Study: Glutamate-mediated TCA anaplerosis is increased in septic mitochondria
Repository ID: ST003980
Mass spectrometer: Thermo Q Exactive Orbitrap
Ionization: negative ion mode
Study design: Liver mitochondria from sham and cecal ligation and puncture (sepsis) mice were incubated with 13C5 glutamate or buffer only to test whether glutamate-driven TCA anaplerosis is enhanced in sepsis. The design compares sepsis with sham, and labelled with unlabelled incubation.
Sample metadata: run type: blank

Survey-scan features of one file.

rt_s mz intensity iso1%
1628 223.135 1.8e5 -
1628 372.219 1.7e5 -
1628 213.075 1.2e5 -
1628 320.201 2.2e6 19
1628 269.188 1.4e6 17
1628 183.139 7.9e5 13
1628 100.077 5.3e5 -
1628 444.334 3.2e5 26
1628 305.165 3.1e5 -
1628 241.193 2.2e5 -
1628 116.973 2.1e5 -
1628 568.497 1.7e5 39
1628 234.151 1.6e5 -
1628 388.272 1.3e5 -
1628 339.230 1.3e5 -
1629 183.187 1.2e6 13
1629 227.177 1.1e6 -
1629 284.224 7.8e5 18
1629 330.229 4.1e5 -
1629 512.409 3.6e5 29
1629 171.151 2.4e5 -
1629 270.172 1.4e5 -
1629 309.180 1.0e6 18
1629 697.538 2.3e5 -
1629 429.298 1.4e5 -
1630 391.184 3.1e5 -
1630 317.021 2.1e5 -
1630 329.209 1.2e5 -
1631 181.171 3.2e5 -
1631 294.172 2.4e5 -
1631 411.263 1.4e5 -
1631 228.180 1.3e5 -
1631 377.277 1.2e5 -
1631 430.270 1.1e5 -
1631 375.279 4.1e5 -
1631 384.244 2.3e5 27
1631 508.377 1.8e5 29
1631 362.256 1.3e5 -
1632 501.392 1.9e5 -
1632 499.413 1.4e5 -
1632 399.324 2.1e6 24
1632 169.049 9.8e5 -
1632 298.164 8.7e5 13
1632 216.161 6.3e5 -
1632 380.168 3.1e5 -
1632 213.075 1.5e5 -
1632 219.124 1.4e5 -
1633 468.382 1.3e5 -
1633 182.119 1.2e5 -
1633 353.245 2.0e6 22
1633 280.193 1.7e6 17
1633 299.235 1.5e6 17
1633 428.314 1.8e5 -
1633 236.130 1.5e5 -
1634 381.238 2.3e5 -
1634 435.249 2.2e5 -
1634 259.186 1.2e5 -
1635 377.295 2.9e5 -
1635 220.135 1.2e5 -
1636 401.340 1.6e6 25
1636 276.161 1.3e6 16
1636 246.982 3.4e5 -
1636 304.229 2.6e5 26
1636 358.164 1.6e5 -
1636 232.171 1.5e5 -
1636 176.145 1.2e5 -
1636 350.235 1.1e5 -
1636 237.150 1.7e6 16
1637 348.219 8.2e5 19
1637 367.261 3.9e5 25
1637 207.103 1.8e5 -
1637 165.979 1.3e5 -
1638 140.108 2.5e6 9
1638 326.234 2.0e6 17
1638 280.120 1.7e5 -
1638 266.213 2.2e6 18
1638 194.156 1.2e6 12
1638 309.172 5.3e5 20
1638 213.075 1.3e5 -
1639 212.166 7.0e5 13
1639 302.190 2.9e5 -
1639 236.166 1.4e5 -
1639 373.047 1.2e5 -
1639 336.196 1.3e5 -
1640 157.124 2.6e6 9
1640 239.127 4.2e5 12
1640 200.166 2.2e5 -
1640 399.288 1.7e5 -
1640 228.169 3.3e5 -
1640 201.150 1.9e5 -
1640 259.192 1.3e5 -
1640 321.130 1.2e5 -
1642 281.224 1.6e6 18
1642 324.180 1.9e5 -
1642 406.184 1.2e5 -
1642 196.915 1.1e5 -
1642 227.166 2.5e6 -
1642 341.245 7.1e5 20
1642 306.208 4.6e5 20
1642 182.155 1.4e5 -
1643 211.182 1.1e5 -
1643 256.193 1.8e6 15
1643 342.302 1.9e5 -
1643 338.196 1.4e5 -
1643 264.161 1.1e5 -
1645 297.219 2.5e5 -
1645 225.150 1.4e5 -
1645 312.292 5.6e5 23
1645 315.230 1.8e5 -
1646 204.971 1.7e5 -
1648 362.246 6.0e5 22
1648 396.277 2.3e5 31
1648 213.198 1.5e5 -
1648 270.208 3.7e5 16
1648 273.219 1.2e5 -
1649 229.182 2.3e5 -
1649 295.240 1.2e6 19
1649 419.293 3.2e5 32
1649 395.293 1.3e5 -
1650 337.287 1.8e5 -
1650 115.077 1.6e5 -
1650 372.219 2.1e5 28
1650 213.075 1.2e5 -
1651 279.158 1.6e5 -
1651 415.319 1.5e5 -
1652 257.177 7.1e5 16
1652 290.198 5.2e5 17
1652 276.190 5.1e5 -
1652 411.288 1.5e5 -
1653 309.219 2.2e5 -
1653 251.143 1.4e5 -
1653 125.097 1.9e6 8
1653 300.219 4.4e5 13
1654 265.182 2.2e5 -
1654 325.164 1.6e5 -
1654 220.135 1.2e5 -
1655 243.161 1.3e6 15
1655 321.256 3.1e5 -
1655 332.272 2.1e5 -
1655 213.075 1.3e5 -
1655 142.124 6.2e5 8
1655 355.225 1.7e5 -
1656 256.229 2.1e5 -
1656 152.072 1.2e5 -
1657 268.193 1.3e6 16
1657 407.199 4.6e5 23
1657 350.196 3.0e5 21
1657 213.075 1.3e5 -
1658 395.329 7.4e5 27
1658 249.150 6.5e5 18
1658 201.150 4.6e5 14
1658 368.259 3.9e5 -
1658 279.209 2.6e5 -
1658 213.150 1.9e5 -
1658 735.527 9.1e5 45
1658 757.508 3.6e5 39
1658 699.535 2.8e5 68
1658 430.257 2.8e5 -
1658 471.247 2.3e5 -
1658 263.214 2.1e5 -
1658 435.249 2.0e5 -
1658 549.353 1.6e5 -
1658 547.263 1.1e5 -
1659 531.268 8.8e5 28
1659 128.108 4.9e5 -
1659 297.219 4.5e5 16
1659 245.188 3.6e5 -
1659 452.239 1.7e5 -
1659 312.219 2.3e5 -
1659 493.291 1.6e5 -
1659 425.220 1.2e5 -
1660 295.203 6.9e5 21
1660 219.124 5.0e5 13
1661 321.130 1.0e6 15
1661 242.140 4.9e5 15
1661 143.072 3.1e5 -
1661 143.992 2.0e5 -
1661 219.176 1.7e5 -
1661 218.987 1.6e5 -
1662 263.166 5.6e5 19
1662 461.183 1.5e5 -
1662 225.111 1.4e5 -
1662 403.134 1.3e5 -
1663 169.087 1.4e6 11
1663 184.171 1.5e5 -
1663 334.180 1.3e5 -
1663 339.164 1.3e5 -
1663 321.172 6.5e5 17
1665 658.582 1.3e5 56
1665 311.170 2.5e5 -
1665 370.203 1.5e5 -
1666 408.311 1.6e6 24
1666 278.177 9.9e5 18
1666 490.314 4.3e5 22
1666 222.151 2.2e5 -
1666 360.180 1.2e5 -
1666 197.098 5.8e5 17
1666 237.138 1.4e5 -
1667 241.182 3.8e5 -
1667 601.324 1.2e5 -
